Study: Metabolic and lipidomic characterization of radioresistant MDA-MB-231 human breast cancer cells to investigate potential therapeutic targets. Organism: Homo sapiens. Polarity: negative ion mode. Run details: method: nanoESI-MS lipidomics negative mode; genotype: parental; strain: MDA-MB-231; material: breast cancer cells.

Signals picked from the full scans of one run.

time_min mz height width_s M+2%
0.28 784.1 4.3e3 10 -
0.28 579.9 3.7e3 1 -
0.28 600.1 3.6e3 5 -
0.28 613.7 3.0e3 4 -
0.28 639.5 2.4e3 3 -
0.28 625.3 2.4e3 5 -
0.28 811.2 2.4e3 10 -
0.28 598.3 2.4e3 1 -
0.28 817.4 2.3e3 8 -
0.29 511.3 4.6e3 4 -
0.29 805.4 4.2e3 2 -
0.29 556.8 3.3e3 5 -
0.29 581.7 2.9e3 1 -
0.29 872.6 2.3e3 3 -
0.29 745.6 2.3e3 11 -
0.29 817.9 2.1e3 1 -
0.29 580.5 3.4e3 3 -
0.29 613.3 3.1e3 3 -
0.29 581.2 3.0e3 10 -
0.29 599.0 2.5e3 10 -
0.29 733.4 2.4e3 2 -
0.29 635.4 2.4e3 2 -
0.29 838.5 2.3e3 5 -
0.29 820.5 2.3e3 4 -
0.29 644.1 2.2e3 5 -
0.29 570.2 2.2e3 2 -
0.29 550.2 4.1e3 6 -
0.29 590.5 4.0e3 4 -
0.29 600.0 3.3e3 7 -
0.29 1041.4 2.7e3 4 -
0.29 637.0 2.5e3 4 -
0.29 791.4 2.4e3 7 -
0.29 812.0 2.4e3 3 -
0.29 772.0 2.4e3 3 -
0.29 845.5 2.0e3 2 -
0.29 818.4 5.3e3 8 -
0.29 576.1 4.3e3 8 -
0.29 556.9 3.9e3 13 -
0.29 613.1 3.7e3 14 -
0.29 783.4 3.1e3 1 -
